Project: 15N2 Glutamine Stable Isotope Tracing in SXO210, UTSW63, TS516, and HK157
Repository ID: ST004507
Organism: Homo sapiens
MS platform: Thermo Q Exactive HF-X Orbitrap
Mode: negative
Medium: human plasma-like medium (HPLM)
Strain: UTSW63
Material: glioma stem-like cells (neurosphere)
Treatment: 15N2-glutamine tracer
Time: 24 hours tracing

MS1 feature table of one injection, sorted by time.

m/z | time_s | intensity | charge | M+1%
818.591 | 233 | 3.6e4 | - | -
80.012 | 233 | 3.5e4 | - | -
144.020 | 233 | 3.2e4 | - | -
174.964 | 234 | 5.6e4 | - | -
109.026 | 234 | 5.2e4 | - | -
218.030 | 234 | 4.4e4 | - | -
134.925 | 234 | 4.3e4 | - | -
125.007 | 234 | 3.9e4 | - | -
158.045 | 234 | 3.8e4 | - | -
212.038 | 234 | 3.4e4 | - | -
173.082 | 234 | 3.2e4 | - | -
139.003 | 235 | 3.8e4 | - | -
142.975 | 235 | 3.0e4 | - | -
212.016 | 236 | 1.5e5 | - | -
140.970 | 236 | 3.5e4 | - | -
220.146 | 236 | 3.2e4 | - | -
190.895 | 238 | 7.1e4 | - | -
116.962 | 238 | 4.3e4 | - | -
236.078 | 238 | 4.2e4 | - | -
240.904 | 238 | 3.7e4 | - | -
212.027 | 240 | 9.1e4 | - | -
270.880 | 240 | 4.7e4 | - | -
168.993 | 240 | 4.3e4 | - | -
142.004 | 240 | 3.8e4 | - | -
236.918 | 240 | 3.5e4 | - | -
168.948 | 241 | 1.0e5 | - | -
212.080 | 241 | 8.0e4 | - | -
238.900 | 241 | 4.8e4 | - | -
384.831 | 241 | 4.7e4 | - | -
178.963 | 241 | 4.0e4 | - | -
192.903 | 241 | 3.7e4 | - | -
203.021 | 241 | 3.3e4 | - | -
117.055 | 242 | 5.7e4 | - | -
159.031 | 242 | 4.1e4 | - | -
77.969 | 242 | 4.1e4 | - | -
198.965 | 243 | 5.3e4 | - | -
192.066 | 245 | 6.8e4 | - | -
164.984 | 245 | 3.7e4 | - | -
93.034 | 245 | 3.4e4 | - | -
294.179 | 245 | 3.4e4 | - | -
212.038 | 245 | 3.1e4 | - | -
185.014 | 246 | 5.8e4 | - | -
160.969 | 246 | 5.1e4 | - | -
197.958 | 246 | 3.5e4 | - | -
302.928 | 246 | 3.3e4 | - | -
185.058 | 246 | 3.2e4 | - | -
183.013 | 246 | 3.0e4 | - | -
98.950 | 247 | 6.5e4 | - | -
246.890 | 247 | 4.1e4 | - | -
110.940 | 247 | 3.2e4 | - | -
113.952 | 247 | 3.0e4 | - | -
169.029 | 248 | 9.4e4 | - | -
224.848 | 248 | 6.9e4 | - | -
137.991 | 248 | 6.3e4 | - | -
112.004 | 248 | 3.6e4 | - | -
152.010 | 248 | 3.4e4 | - | -
157.006 | 248 | 3.3e4 | - | -
105.017 | 249 | 5.3e4 | - | -
385.111 | 249 | 4.8e4 | - | -
239.059 | 249 | 4.7e4 | - | -
277.184 | 249 | 3.2e4 | - | -
84.009 | 249 | 3.0e4 | - | -
296.006 | 250 | 8.4e4 | - | -
150.947 | 250 | 5.2e4 | - | -
212.027 | 252 | 7.5e4 | - | -
158.082 | 252 | 3.6e4 | - | -
384.986 | 253 | 3.9e4 | - | -
220.990 | 254 | 4.3e4 | - | -
153.030 | 254 | 3.7e4 | - | -
241.010 | 254 | 3.4e4 | - | -
212.075 | 255 | 7.7e4 | - | -
223.919 | 255 | 5.2e4 | - | -
123.020 | 255 | 3.2e4 | - | -
239.893 | 255 | 3.0e4 | - | -
125.025 | 256 | 1.4e5 | - | -
212.016 | 256 | 7.9e4 | - | -
109.025 | 256 | 3.9e4 | - | -
135.045 | 256 | 3.8e4 | - | -
99.045 | 256 | 3.8e4 | - | -
169.030 | 258 | 9.1e4 | - | -
720.896 | 258 | 3.4e4 | - | -
115.003 | 258 | 3.2e4 | - | -
137.918 | 258 | 3.0e4 | - | -
190.054 | 259 | 1.1e5 | - | -
101.080 | 260 | 4.9e4 | - | -
292.917 | 260 | 4.3e4 | - | -
168.994 | 260 | 4.3e4 | - | -
133.050 | 260 | 3.2e4 | - | -
96.977 | 261 | 1.3e5 | - | -
224.013 | 261 | 4.2e4 | - | -
289.890 | 261 | 3.8e4 | - | -
142.929 | 261 | 3.4e4 | - | -
156.955 | 262 | 9.5e4 | - | -
305.864 | 262 | 3.9e4 | - | -
146.046 | 262 | 3.8e4 | - | -
116.080 | 262 | 3.6e4 | - | -
184.984 | 263 | 3.6e4 | - | -
113.035 | 263 | 3.1e4 | - | -
133.991 | 265 | 2.0e5 | - | -
73.018 | 265 | 6.4e4 | - | -
